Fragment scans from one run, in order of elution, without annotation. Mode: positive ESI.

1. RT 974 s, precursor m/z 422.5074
Ion at 134.0630, int. 243 / Ion at 134.9740, int. 42 / Ion at 148.0486, int. 208 /
Ion at 149.0440, int. 30 / Ion at 296.1649, int. 37 / Ion at 322.1080, int. 61 /
Ion at 336.0988, int. 999 / Ion at 337.1259, int. 356 / Ion at 338.1461, int. 88 /
Ion at 349.9867, int. 59 / Ion at 350.1854, int. 39 / Ion at 351.0693, int. 89 /
Ion at 364.2281, int. 32

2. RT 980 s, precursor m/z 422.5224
Ion at 134.0239, int. 55 / Ion at 148.0729, int. 131 / Ion at 210.0654, int. 39 /
Ion at 322.1263, int. 82 / Ion at 336.1311, int. 999 / Ion at 337.1348, int. 277 /
Ion at 338.1598, int. 36 / Ion at 350.0606, int. 55 / Ion at 350.2398, int. 34 /
Ion at 351.1034, int. 56 / Ion at 352.0798, int. 32

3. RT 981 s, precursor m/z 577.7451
Ion at 281.1153, int. 116 / Ion at 283.0619, int. 58 / Ion at 284.0211, int. 70 /
Ion at 286.9593, int. 93 / Ion at 293.1782, int. 246 / Ion at 295.2713, int. 88 /
Ion at 383.1468, int. 162 / Ion at 393.0215, int. 86 / Ion at 404.9286, int. 100 /
Ion at 432.0975, int. 127 / Ion at 433.1470, int. 118 / Ion at 464.1829, int. 159 /
Ion at 489.1467, int. 76 / Ion at 502.9281, int. 151 / Ion at 517.1780, int. 68 /
Ion at 531.1467, int. 202 / Ion at 532.9009, int. 70 / Ion at 541.3969, int. 157 /
Ion at 557.5536, int. 97 / Ion at 557.7875, int. 118 / Ion at 558.1800, int. 172 /
Ion at 558.8374, int. 200 / Ion at 559.0682, int. 327 / Ion at 559.2686, int. 197 /
Ion at 560.1918, int. 239 / Ion at 575.2937, int. 999 / Ion at 575.6656, int. 78 /
Ion at 576.2405, int. 72

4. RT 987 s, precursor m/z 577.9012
Ion at 270.3341, int. 77 / Ion at 272.9907, int. 330 / Ion at 277.0401, int. 234 /
Ion at 284.2179, int. 460 / Ion at 297.1465, int. 158 / Ion at 297.9287, int. 270 /
Ion at 309.0660, int. 264 / Ion at 313.2407, int. 306 / Ion at 325.0711, int. 52 /
Ion at 377.2413, int. 173 / Ion at 393.9029, int. 144 / Ion at 397.0854, int. 84 /
Ion at 405.0273, int. 258 / Ion at 405.9277, int. 85 / Ion at 447.0627, int. 252 /
Ion at 477.1159, int. 146 / Ion at 479.0217, int. 155 / Ion at 496.0841, int. 171 /
Ion at 496.3093, int. 266 / Ion at 499.2101, int. 160 / Ion at 508.2089, int. 52 /
Ion at 539.8036, int. 205 / Ion at 557.3037, int. 193 / Ion at 559.2816, int. 330 /
Ion at 559.8647, int. 54 / Ion at 560.1327, int. 214 / Ion at 562.2241, int. 221 /
Ion at 575.2394, int. 999

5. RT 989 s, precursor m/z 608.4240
Ion at 199.0365, int. 107 / Ion at 227.0437, int. 999 / Ion at 227.1871, int. 144 /
Ion at 228.1137, int. 157 / Ion at 229.1780, int. 108 / Ion at 235.0220, int. 218 /
Ion at 255.2039, int. 554 / Ion at 283.1779, int. 131 / Ion at 319.1465, int. 89 /
Ion at 327.9278, int. 83 / Ion at 338.9020, int. 249 / Ion at 442.8649, int. 95 /
Ion at 444.9293, int. 79 / Ion at 463.0844, int. 110 / Ion at 484.2717, int. 212 /
Ion at 495.1162, int. 107 / Ion at 520.0739, int. 125 / Ion at 521.2101, int. 181 /
Ion at 525.4292, int. 240 / Ion at 543.2725, int. 82 / Ion at 546.5864, int. 202 /
Ion at 550.0532, int. 202 / Ion at 552.0532, int. 84 / Ion at 561.1506, int. 279 /
Ion at 563.0527, int. 126 / Ion at 588.4481, int. 166 / Ion at 590.8995, int. 153 /
Ion at 606.2844, int. 628

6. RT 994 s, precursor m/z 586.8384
Ion at 311.1768, int. 40 / Ion at 334.8917, int. 68 / Ion at 370.9801, int. 44 /
Ion at 373.0074, int. 49 / Ion at 474.1368, int. 756 / Ion at 475.1187, int. 259 /
Ion at 475.2663, int. 45 / Ion at 530.2577, int. 999 / Ion at 531.2726, int. 399 /
Ion at 568.4973, int. 39

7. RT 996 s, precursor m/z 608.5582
Ion at 186.1782, int. 188 / Ion at 223.8807, int. 683 / Ion at 226.9915, int. 999 /
Ion at 228.9458, int. 501 / Ion at 253.9278, int. 208 / Ion at 263.9593, int. 429 /
Ion at 283.0347, int. 507 / Ion at 312.9595, int. 202 / Ion at 326.9227, int. 279 /
Ion at 364.9598, int. 276 / Ion at 377.2092, int. 344 / Ion at 383.1159, int. 232 /
Ion at 392.0221, int. 334 / Ion at 442.9629, int. 863 / Ion at 444.9592, int. 595 /
Ion at 467.2090, int. 369 / Ion at 495.1335, int. 540 / Ion at 509.9979, int. 299 /
Ion at 524.9598, int. 199 / Ion at 526.0840, int. 197 / Ion at 551.0527, int. 187 /
Ion at 564.5729, int. 329 / Ion at 578.2883, int. 275 / Ion at 579.4907, int. 687 /
Ion at 589.0857, int. 292 / Ion at 590.2128, int. 220 / Ion at 591.3173, int. 759 /
Ion at 606.3645, int. 411

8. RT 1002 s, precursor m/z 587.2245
Ion at 280.9597, int. 54 / Ion at 281.2393, int. 124 / Ion at 327.0221, int. 68 /
Ion at 328.9599, int. 45 / Ion at 330.8967, int. 34 / Ion at 334.9816, int. 59 /
Ion at 336.0217, int. 63 / Ion at 372.0233, int. 87 / Ion at 373.1154, int. 56 /
Ion at 413.1161, int. 56 / Ion at 438.9584, int. 33 / Ion at 444.9596, int. 64 /
Ion at 458.0842, int. 102 / Ion at 470.0840, int. 69 / Ion at 472.3349, int. 44 /
Ion at 474.2397, int. 522 / Ion at 475.0705, int. 128 / Ion at 475.2462, int. 51 /
Ion at 476.1726, int. 211 / Ion at 513.3344, int. 37 / Ion at 523.0225, int. 94 /
Ion at 530.2589, int. 999 / Ion at 531.2630, int. 394 / Ion at 539.4591, int. 63 /
Ion at 551.3657, int. 66 / Ion at 552.2722, int. 51 / Ion at 568.2025, int. 123 /
Ion at 570.3659, int. 111

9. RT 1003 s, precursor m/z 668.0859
Ion at 251.9593, int. 96 / Ion at 256.9590, int. 114 / Ion at 269.1671, int. 188 /
Ion at 285.0217, int. 116 / Ion at 307.0842, int. 189 / Ion at 318.9283, int. 139 /
Ion at 378.8657, int. 235 / Ion at 380.1467, int. 249 / Ion at 385.0846, int. 136 /
Ion at 439.2723, int. 151 / Ion at 498.4300, int. 449 / Ion at 541.1160, int. 309 /
Ion at 554.1780, int. 111 / Ion at 558.1466, int. 159 / Ion at 559.2718, int. 120 /
Ion at 583.3969, int. 99 / Ion at 586.3658, int. 183 / Ion at 587.3948, int. 999 /
Ion at 588.2742, int. 121 / Ion at 600.7091, int. 298 / Ion at 604.5840, int. 98 /
Ion at 608.9592, int. 210 / Ion at 610.1465, int. 137 / Ion at 621.3660, int. 124 /
Ion at 622.2096, int. 116 / Ion at 648.5565, int. 163 / Ion at 665.5061, int. 379 /
Ion at 665.7592, int. 229

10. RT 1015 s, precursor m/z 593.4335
Ion at 240.0224, int. 355 / Ion at 287.0845, int. 196 / Ion at 291.1469, int. 308 /
Ion at 339.1483, int. 242 / Ion at 366.9906, int. 260 / Ion at 369.1468, int. 247 /
Ion at 370.3337, int. 247 / Ion at 380.9903, int. 496 / Ion at 382.9647, int. 868 /
Ion at 418.7725, int. 536 / Ion at 428.9285, int. 505 / Ion at 430.9901, int. 286 /
Ion at 434.2091, int. 439 / Ion at 437.0216, int. 92 / Ion at 439.1792, int. 875 /
Ion at 440.2701, int. 127 / Ion at 440.8657, int. 547 / Ion at 462.1470, int. 589 /
Ion at 463.7719, int. 674 / Ion at 503.2716, int. 300 / Ion at 507.2106, int. 85 /
Ion at 510.1546, int. 367 / Ion at 548.1747, int. 252 / Ion at 550.2037, int. 94 /
Ion at 574.0112, int. 193 / Ion at 574.3044, int. 999 / Ion at 591.2129, int. 452 /
Ion at 591.3679, int. 135

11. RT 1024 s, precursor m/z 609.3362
Ion at 194.9902, int. 83 / Ion at 226.9037, int. 999 / Ion at 228.0190, int. 189 /
Ion at 228.9552, int. 479 / Ion at 281.0217, int. 129 / Ion at 294.0844, int. 94 /
Ion at 312.9589, int. 77 / Ion at 354.8969, int. 93 / Ion at 369.1476, int. 92 /
Ion at 381.1780, int. 100 / Ion at 437.6781, int. 99 / Ion at 442.9085, int. 403 /
Ion at 444.7415, int. 98 / Ion at 444.9717, int. 271 / Ion at 445.9120, int. 135 /
Ion at 476.9289, int. 183 / Ion at 484.6781, int. 123 / Ion at 509.0592, int. 81 /
Ion at 525.0524, int. 169 / Ion at 526.9904, int. 89 / Ion at 529.5724, int. 119 /
Ion at 547.3655, int. 82 / Ion at 551.2427, int. 148 / Ion at 565.7424, int. 157 /
Ion at 590.3353, int. 74 / Ion at 591.6173, int. 330 / Ion at 592.4308, int. 121 /
Ion at 598.3660, int. 143

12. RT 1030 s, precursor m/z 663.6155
Ion at 335.9805, int. 222 / Ion at 381.7545, int. 45 / Ion at 382.7729, int. 88 /
Ion at 449.2028, int. 81 / Ion at 476.1791, int. 41 / Ion at 479.3657, int. 48 /
Ion at 489.2429, int. 43 / Ion at 495.0824, int. 412 / Ion at 496.0006, int. 71 /
Ion at 505.6785, int. 42 / Ion at 531.1155, int. 44 / Ion at 549.2546, int. 316 /
Ion at 550.1728, int. 52 / Ion at 551.2145, int. 388 / Ion at 552.2000, int. 329 /
Ion at 565.4908, int. 118 / Ion at 581.1587, int. 52 / Ion at 607.3020, int. 999 /
Ion at 608.2046, int. 194 / Ion at 611.2411, int. 83 / Ion at 615.3348, int. 51 /
Ion at 617.2095, int. 46 / Ion at 618.3322, int. 68 / Ion at 643.5425, int. 64 /
Ion at 643.9310, int. 55 / Ion at 644.5795, int. 59 / Ion at 647.4399, int. 103 /
Ion at 654.4590, int. 44

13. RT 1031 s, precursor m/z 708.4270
Ion at 283.0639, int. 32 / Ion at 341.9907, int. 40 / Ion at 377.1883, int. 57 /
Ion at 551.3036, int. 76 / Ion at 552.2489, int. 113 / Ion at 572.8656, int. 52 /
Ion at 607.3142, int. 502 / Ion at 608.2850, int. 272 / Ion at 662.9639, int. 34 /
Ion at 663.4042, int. 999 / Ion at 664.2989, int. 237 / Ion at 664.5842, int. 42 /
Ion at 688.4595, int. 36 / Ion at 690.1163, int. 32 / Ion at 693.4109, int. 33 /
Ion at 694.1996, int. 43

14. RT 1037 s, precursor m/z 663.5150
Ion at 226.9281, int. 69 / Ion at 297.9903, int. 46 / Ion at 336.0873, int. 316 /
Ion at 336.8962, int. 56 / Ion at 338.9916, int. 86 / Ion at 354.1152, int. 115 /
Ion at 377.1154, int. 53 / Ion at 419.0213, int. 49 / Ion at 450.0841, int. 54 /
Ion at 494.9946, int. 173 / Ion at 496.0991, int. 201 / Ion at 521.5219, int. 44 /
Ion at 523.3969, int. 94 / Ion at 531.3972, int. 50 / Ion at 543.2258, int. 49 /
Ion at 549.2196, int. 459 / Ion at 550.0326, int. 127 / Ion at 551.1312, int. 932 /
Ion at 551.3528, int. 168 / Ion at 552.2424, int. 169 / Ion at 607.2733, int. 999 /
Ion at 608.0228, int. 59 / Ion at 608.3145, int. 134 / Ion at 608.5925, int. 86 /
Ion at 615.3970, int. 73 / Ion at 621.7719, int. 43 / Ion at 643.5215, int. 73 /
Ion at 645.5524, int. 54

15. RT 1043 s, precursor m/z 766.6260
Ion at 235.9574, int. 284 / Ion at 300.8445, int. 69 / Ion at 302.2098, int. 54 /
Ion at 325.2403, int. 82 / Ion at 326.7719, int. 68 / Ion at 467.1783, int. 69 /
Ion at 482.2352, int. 748 / Ion at 483.1616, int. 97 / Ion at 484.2363, int. 999 /
Ion at 485.2221, int. 286 / Ion at 498.3318, int. 104 / Ion at 501.3686, int. 62 /
Ion at 502.2802, int. 641 / Ion at 502.6071, int. 63 / Ion at 503.3258, int. 127 /
Ion at 577.4566, int. 118 / Ion at 579.4929, int. 78 / Ion at 600.0542, int. 107 /
Ion at 654.5488, int. 62 / Ion at 718.5859, int. 57 / Ion at 719.3970, int. 75 /
Ion at 733.1780, int. 55 / Ion at 748.0509, int. 70 / Ion at 748.7101, int. 94 /
Ion at 749.7540, int. 93 / Ion at 750.4280, int. 60 / Ion at 750.7429, int. 112 /
Ion at 754.9991, int. 63

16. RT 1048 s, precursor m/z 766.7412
Ion at 236.0307, int. 370 / Ion at 454.0527, int. 30 / Ion at 480.1474, int. 68 /
Ion at 481.4284, int. 45 / Ion at 482.2492, int. 522 / Ion at 483.2205, int. 79 /
Ion at 484.2286, int. 999 / Ion at 485.2126, int. 269 / Ion at 485.4306, int. 32 /
Ion at 500.2452, int. 357 / Ion at 502.3318, int. 606 / Ion at 503.2826, int. 53 /
Ion at 530.9927, int. 51 / Ion at 604.0847, int. 49 / Ion at 631.6471, int. 63 /
Ion at 664.3025, int. 45 / Ion at 665.4183, int. 54 / Ion at 674.1150, int. 36 /
Ion at 701.4588, int. 48 / Ion at 723.4618, int. 59 / Ion at 724.2405, int. 34 /
Ion at 736.2409, int. 35 / Ion at 758.4123, int. 31

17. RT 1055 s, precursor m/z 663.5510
Ion at 235.8966, int. 98 / Ion at 276.9299, int. 32 / Ion at 336.1152, int. 66 /
Ion at 390.9302, int. 31 / Ion at 439.1472, int. 71 / Ion at 448.9499, int. 253 /
Ion at 449.2293, int. 35 / Ion at 451.2089, int. 50 / Ion at 467.1167, int. 52 /
Ion at 495.1812, int. 372 / Ion at 510.0219, int. 55 / Ion at 549.0663, int. 113 /
Ion at 551.1615, int. 519 / Ion at 551.3105, int. 128 / Ion at 551.4865, int. 90 /
Ion at 552.2490, int. 294 / Ion at 600.1284, int. 51 / Ion at 607.0111, int. 157 /
Ion at 607.3030, int. 999 / Ion at 607.7816, int. 153 / Ion at 608.3046, int. 507 /
Ion at 615.9283, int. 58 / Ion at 616.4597, int. 39 / Ion at 622.7715, int. 40 /
Ion at 640.2750, int. 37 / Ion at 642.7092, int. 117 / Ion at 645.3031, int. 64

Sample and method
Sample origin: Fungi
Mass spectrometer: amaZon X
Preparation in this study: Crude extracts of fungal strains in pure culture analysed by UPLC-ESI-MS/MS on an amaZon X ion trap.
Method: UPLC-ESI-MS/MS, amaZon X
Setting: root endosphere isolate
Material: crude extract of pure fungal culture
Dataset: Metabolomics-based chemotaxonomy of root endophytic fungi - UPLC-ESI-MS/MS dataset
